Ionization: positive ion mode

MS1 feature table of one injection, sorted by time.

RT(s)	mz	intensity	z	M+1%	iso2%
727	109.520	6.1e0	-	-	-
728	410.353	2.8e1	-	-	-
728	393.325	1.1e1	-	-	-
728	225.898	3.0e0	-	-	-
728	489.350	1.1e1	-	-	-
729	137.967	1.0e1	-	-	-
729	499.398	4.1e0	-	-	-
729	154.996	1.8e1	-	-	-
729	284.909	1.4e1	-	-	-
729	169.977	1.2e1	-	-	-
729	533.389	9.9e0	-	-	-
730	437.348	6.1e0	-	-	-
730	140.464	5.1e0	-	-	-
730	159.975	1.3e1	-	-	-
730	147.952	1.1e1	-	-	-
730	160.982	5.1e0	-	-	-
730	183.959	4.1e0	-	-	-
730	130.011	3.1e0	-	-	-
731	153.982	9.9e0	-	-	-
731	151.971	8.1e0	-	-	-
731	126.957	7.1e0	-	-	-
731	130.969	2.3e1	-	-	-
731	371.290	2.0e1	-	-	-
731	114.020	7.1e0	-	-	-
731	102.507	6.1e0	-	-	-
731	149.949	6.1e0	-	-	-
732	497.343	4.1e1	-	-	-
732	115.967	2.9e1	-	-	-
732	128.953	3.3e1	-	-	-
732	336.296	1.9e1	-	-	-
732	169.983	1.3e1	-	-	-
732	358.270	1.1e1	-	-	-
732	113.522	5.1e0	-	-	-
732	576.449	4.6e0	-	-	-
733	143.965	3.7e1	-	-	-
733	108.020	6.1e0	-	-	-
734	101.075	1.4e1	-	-	-
734	111.981	1.4e1	-	-	-
734	327.259	7.1e0	-	-	-
734	472.356	4.1e0	-	-	-
735	100.013	1.8e1	-	-	-
735	109.969	4.1e0	-	-	-
735	140.959	2.5e1	-	-	-
736	277.191	7.1e0	-	-	-
736	110.972	6.1e0	-	-	-
736	145.954	1.8e1	-	-	-
736	138.987	8.5e0	-	-	-
736	171.983	6.1e0	-	-	-
736	263.909	3.0e0	-	-	-
737	113.018	2.2e1	-	-	-
737	242.886	1.3e1	-	-	-
737	493.312	5.1e0	-	-	-
738	140.994	3.4e1	-	-	-
738	100.953	3.7e0	-	-	-
738	114.015	8.1e0	-	-	-
738	163.991	7.1e0	-	-	-
738	109.024	5.1e0	-	-	-
739	112.517	2.9e1	-	-	-
739	102.092	6.8e0	-	-	-
739	108.030	4.1e0	-	-	-
739	303.878	6.4e0	-	-	-
740	128.955	2.8e1	-	-	-
740	497.349	2.7e1	-	-	-
740	101.506	1.4e1	-	-	-
740	240.896	4.1e0	-	-	-
740	142.996	1.3e1	-	-	-
740	131.524	3.0e0	-	-	-
741	201.018	5.1e0	-	-	-
741	102.014	5.1e0	-	-	-
741	156.993	1.5e1	-	-	-
742	143.960	3.8e1	-	-	-
742	115.969	2.8e1	-	-	-
743	284.924	1.5e1	-	-	-
743	286.901	1.2e1	-	-	-
743	199.990	7.1e0	-	-	-
743	108.021	5.1e0	-	-	-
743	110.520	9.1e0	-	-	-
744	340.366	2.4e1	-	-	-
744	109.965	5.1e0	-	-	-
744	125.972	2.0e1	-	-	-
744	145.957	1.8e1	-	-	-
744	258.895	1.7e1	-	-	-
744	112.964	1.1e1	-	-	-
744	256.915	9.3e0	-	-	-
744	517.367	5.1e0	-	-	-
745	125.964	7.9e0	-	-	-
745	171.989	7.3e0	-	-	-
745	140.999	2.7e1	-	-	-
745	117.959	1.3e1	-	-	-
745	101.070	9.1e0	-	-	-
745	113.521	5.1e0	-	-	-
746	124.959	1.0e1	-	-	-
746	223.991	3.0e1	-	-	-
746	306.899	1.0e1	-	-	-
747	522.355	3.7e1	-	-	-
747	243.888	2.5e1	-	-	-
747	241.888	4.2e1	-	-	-
747	286.905	9.1e0	-	-	-
747	101.507	5.1e0	-	-	-
747	495.400	4.1e0	-	-	-
747	102.017	4.1e0	-	-	-
747	109.522	4.1e0	-	-	-
748	143.964	4.0e1	-	-	-
748	100.015	1.3e1	-	-	-
748	196.000	1.3e1	-	-	-
748	454.368	3.0e0	-	-	-
749	101.511	1.1e1	-	-	-
749	151.978	8.1e0	-	-	-
749	138.971	1.1e1	-	-	-
750	512.415	1.5e1	-	-	-
750	102.508	4.1e0	-	-	-
750	306.891	3.0e0	-	-	-
750	340.365	3.0e1	-	-	-
750	112.520	2.5e1	-	-	-
751	130.969	2.0e1	-	-	-
751	242.886	1.2e1	-	-	-
751	161.987	5.1e0	-	-	-
752	137.969	1.6e1	-	-	-
752	156.993	1.4e1	-	-	-
752	306.911	9.1e0	-	-	-
752	101.012	8.1e0	-	-	-
752	291.878	5.1e0	-	-	-
752	139.021	4.0e0	-	-	-
753	159.964	1.1e1	-	-	-
753	114.975	5.1e0	-	-	-
753	101.507	1.5e1	-	-	-
753	282.901	1.2e1	-	-	-
753	124.964	6.1e0	-	-	-
753	185.994	6.1e0	-	-	-
754	429.315	1.2e1	-	-	-
754	451.373	9.1e0	-	-	-
754	126.975	9.1e0	-	-	-
754	144.983	1.2e1	-	-	-
754	286.912	7.1e0	-	-	-
755	110.522	9.1e0	-	-	-
755	715.194	4.1e0	-	-	-
755	169.984	1.1e1	-	-	-
756	130.972	2.2e1	-	-	-
756	160.986	4.1e0	-	-	-
756	354.928	4.1e0	-	-	-
756	116.974	3.0e0	-	-	-
756	125.974	1.5e1	-	-	-
757	112.519	2.9e1	-	-	-
757	473.345	2.3e1	-	-	-
758	153.966	1.2e1	-	-	-
758	158.008	8.1e0	-	-	-
758	243.885	2.5e1	-	-	-
758	113.517	4.2e0	-	-	-
759	101.009	1.3e1	-	-	-
759	517.373	1.2e1	-	-	-
759	225.997	4.1e0	-	-	-
760	429.323	2.2e1	-	-	-
760	111.977	1.4e1	-	-	-
760	167.987	9.1e0	-	-	-
760	285.915	8.0e0	-	-	-
760	100.013	1.7e1	-	-	-
761	165.988	2.8e1	-	-	-
761	145.956	1.8e1	-	-	-
761	126.973	1.0e1	-	-	-
761	109.964	5.1e0	-	-	-
761	273.900	4.1e0	-	-	-
761	112.562	3.4e0	-	-	-
761	256.922	1.1e1	-	-	-
761	109.022	5.1e0	-	-	-
762	301.144	8.1e0	-	-	-
762	340.363	3.1e1	-	-	-
763	115.969	3.7e1	-	-	-
763	142.994	2.2e1	-	-	-
763	468.397	1.3e1	-	-	-
763	144.983	1.2e1	-	-	-
764	140.960	2.4e1	-	-	-
764	101.072	1.1e1	-	-	-
764	108.967	1.0e1	-	-	-
764	163.995	6.1e0	-	-	-
765	149.955	5.1e0	-	-	-
765	160.984	5.1e0	-	-	-
765	128.955	2.3e1	-	-	-
765	166.952	6.1e0	-	-	-
765	102.507	5.1e0	-	-	-
765	113.519	4.1e0	-	-	-
766	429.324	2.8e1	-	-	-
766	138.975	1.3e1	-	-	-
766	240.889	7.1e0	-	-	-
766	223.992	2.6e1	-	-	-
766	473.335	1.6e1	-	-	-
766	169.985	1.3e1	-	-	-
766	126.975	1.0e1	-	-	-
766	244.895	8.1e0	-	-	-
766	231.949	4.1e0	-	-	-
766	111.853	4.1e0	-	-	-
766	108.522	3.0e0	-	-	-
767	101.005	1.1e1	-	-	-
767	495.400	3.0e0	-	-	-
767	259.894	4.1e0	-	-	-
767	182.196	3.0e0	-	-	-
768	425.368	4.1e0	-	-	-
768	259.891	4.1e0	-	-	-
768	243.891	3.3e1	-	-	-
768	140.956	2.2e1	-	-	-
768	125.972	1.9e1	-	-	-
769	142.990	2.1e1	-	-	-
769	424.349	9.4e0	-	-	-
769	112.978	7.1e0	-	-	-
769	108.017	6.2e0	-	-	-
769	429.316	2.5e1	-	-	-
769	117.960	1.5e1	-	-	-
769	101.009	8.9e0	-	-	-
769	187.986	8.1e0	-	-	-
769	146.973	5.1e0	-	-	-
770	223.990	3.6e1	-	-	-
770	385.301	1.4e1	-	-	-
770	284.920	1.9e1	-	-	-
770	127.971	6.1e0	-	-	-
771	101.074	1.5e1	-	-	-
771	114.017	8.1e0	-	-	-
771	108.964	7.1e0	-	-	-
771	131.931	4.1e0	-	-	-
772	165.986	2.8e1	-	-	-
772	145.957	2.6e1	-	-	-
772	160.977	4.1e0	-	-	-
772	195.998	1.4e1	-	-	-
772	149.987	1.0e1	-	-	-
772	391.810	4.1e0	-	-	-
773	223.994	2.9e1	-	-	-
773	245.885	1.4e1	-	-	-
773	517.350	5.1e0	-	-	-
773	509.291	5.1e0	-	-	-
773	154.973	3.3e1	-	-	-
773	151.977	1.1e1	-	-	-
773	109.022	4.1e0	-	-	-
774	114.981	5.1e0	-	-	-
775	156.992	1.4e1	-	-	-
775	363.323	1.4e1	-	-	-
775	114.012	7.1e0	-	-	-
776	101.509	1.4e1	-	-	-
776	140.468	5.1e0	-	-	-
776	290.881	3.0e0	-	-	-
776	100.014	1.9e1	-	-	-
777	299.898	4.1e0	-	-	-
777	140.997	3.5e1	-	-	-
777	340.880	3.0e0	-	-	-
778	114.966	4.1e0	-	-	-
778	178.987	1.3e1	-	-	-
778	153.959	1.1e1	-	-	-
778	108.968	8.1e0	-	-	-
778	126.964	8.1e0	-	-	-
779	424.367	7.1e0	-	-	-
779	223.990	2.6e1	-	-	-
779	102.509	7.1e0	-	-	-
781	241.887	3.9e1	-	-	-
781	115.968	3.6e1	-	-	-
781	282.913	1.0e1	-	-	-
781	108.026	5.1e0	-	-	-
781	331.898	3.0e0	-	-	-
781	125.967	1.6e1	-	-	-
781	244.892	8.1e0	-	-	-
782	101.071	1.4e1	-	-	-
782	109.521	7.1e0	-	-	-
782	171.999	5.1e0	-	-	-
782	122.960	5.1e0	-	-	-
782	531.413	9.1e0	-	-	-
783	243.889	3.4e1	-	-	-
783	101.011	1.0e1	-	-	-
783	114.972	8.1e0	-	-	-
783	166.955	3.0e0	-	-	-
784	178.990	9.7e0	-	-	-
784	155.971	8.1e0	-	-	-
784	108.021	7.1e0	-	-	-
784	424.377	6.1e0	-	-	-
784	110.522	5.9e0	-	-	-
784	101.073	1.5e1	-	-	-
784	228.229	5.1e0	-	-	-
785	195.996	1.7e1	-	-	-
785	102.013	4.6e0	-	-	-
785	285.915	4.1e0	-	-	-
785	137.966	1.3e1	-	-	-
785	125.975	1.3e1	-	-	-
785	161.972	9.1e0	-	-	-
785	102.032	4.3e0	-	-	-
786	165.989	2.9e1	-	-	-
786	115.965	2.5e1	-	-	-
786	100.016	1.8e1	-	-	-
787	154.972	3.4e1	-	-	-
787	112.961	8.9e0	-	-	-
787	169.981	8.1e0	-	-	-
787	158.001	6.1e0	-	-	-
787	394.339	6.1e0	-	-	-
788	144.982	1.6e1	-	-	-
788	354.945	5.1e0	-	-	-
788	243.890	3.5e1	-	-	-
789	284.915	2.2e1	-	-	-
789	145.955	2.8e1	-	-	-
789	186.954	2.1e1	-	-	-
789	130.966	1.2e1	-	-	-
789	185.993	8.1e0	-	-	-
790	241.885	3.9e1	-	-	-
790	100.960	7.7e0	-	-	-
791	166.955	1.0e1	-	-	-
792	153.957	9.1e0	-	-	-
792	101.015	7.1e0	-	-	-
792	102.133	4.1e0	-	-	-
792	224.995	6.1e0	-	-	-
793	108.019	7.1e0	-	-	-
793	260.890	6.1e0	-	-	-
794	223.991	3.6e1	-	-	-
794	110.975	5.3e0	-	-	-
794	482.421	6.1e0	-	-	-
794	575.422	4.1e0	-	-	-
794	110.923	4.1e0	-	-	-
794	113.519	4.1e0	-	-	-
795	128.952	2.0e1	-	-	-
795	258.901	1.3e1	-	-	-
795	101.508	1.2e1	-	-	-
796	154.977	3.3e1	-	-	-
796	108.970	5.1e0	-	-	-
796	483.274	1.5e1	-	-	-
796	101.512	1.1e1	-	-	-
796	146.976	1.0e1	-	-	-
797	117.959	1.1e1	-	-	-
797	102.130	6.1e0	-	-	-
798	354.925	8.1e0	-	-	-
798	270.102	1.0e1	-	-	-
799	447.251	2.1e1	-	-	-
799	108.964	8.1e0	-	-	-
799	169.980	8.1e0	-	-	-
799	100.963	8.0e0	-	-	-
799	125.968	1.7e1	-	-	-
800	101.070	1.5e1	-	-	-
800	286.916	8.1e0	-	-	-
800	165.992	2.7e1	-	-	-
800	578.187	9.1e0	-	-	-
801	337.273	1.5e1	1	36	-
801	145.961	2.4e1	-	-	-
802	113.969	3.7e1	-	-	-
802	282.899	1.0e1	-	-	-
802	102.129	4.1e0	-	-	-
802	443.348	1.3e1	-	-	-
802	185.999	8.1e0	-	-	-
802	509.288	5.1e0	-	-	-
803	178.996	1.5e1	-	-	-
803	156.985	1.2e1	-	-	-
803	100.964	5.1e0	-	-	-
803	465.269	3.8e1	-	-	-
803	112.518	3.5e1	-	-	-
803	138.976	1.6e1	-	-	-
803	213.883	8.1e0	-	-	-
804	124.958	1.1e1	-	-	-
804	159.972	9.1e0	-	-	-
804	312.266	1.8e1	-	-	-
805	158.967	3.9e1	-	-	-
805	506.256	4.1e0	-	-	-
805	102.127	1.1e1	-	-	-
806	447.255	2.3e1	-	-	-
806	113.019	3.0e1	-	-	-
806	337.274	1.6e1	-	-	-
806	110.523	8.1e0	-	-	-
806	149.958	5.1e0	-	-	-
806	109.521	5.1e0	-	-	-
807	144.984	1.3e1	-	-	-
807	130.969	1.0e1	-	-	-
807	541.187	7.1e0	-	-	-
807	291.617	6.6e0	-	-	-
807	125.970	1.3e1	-	-	-
807	536.190	7.9e0	-	-	-
807	114.976	7.1e0	-	-	-
807	287.899	5.1e0	-	-	-
808	145.952	1.9e1	-	-	-
808	101.507	1.1e1	-	-	-
808	114.972	3.0e0	-	-	-
809	108.023	7.1e0	-	-	-
809	102.133	8.1e0	-	-	-
809	111.117	5.6e0	-	-	-
809	341.899	5.1e0	-	-	-
810	185.992	9.1e0	-	-	-
810	180.980	6.1e0	-	-	-
811	223.994	3.5e1	-	-	-
811	128.954	1.3e1	-	-	-
811	241.890	3.9e1	-	-	-
811	223.991	3.7e1	-	-	-
811	101.074	1.8e1	-	-	-
811	260.891	6.1e0	-	-	-
812	146.981	1.0e1	-	-	-
812	113.518	8.1e0	-	-	-
812	115.968	3.2e1	-	-	-
813	158.963	3.4e1	-	-	-
813	282.909	1.3e1	-	-	-
813	337.275	1.1e1	-	-	-
813	152.973	5.1e0	-	-	-
813	101.512	1.2e1	-	-	-
814	195.995	1.0e1	-	-	-
815	142.996	2.1e1	-	-	-
815	159.968	1.0e1	-	-	-
815	242.889	1.0e1	-	-	-
815	102.124	8.1e0	-	-	-
815	291.890	8.1e0	-	-	-
815	142.990	2.2e1	-	-	-
815	101.010	1.5e1	-	-	-
816	145.958	4.0e1	-	-	-
816	274.863	9.7e0	-	-	-
816	109.523	7.2e0	-	-	-
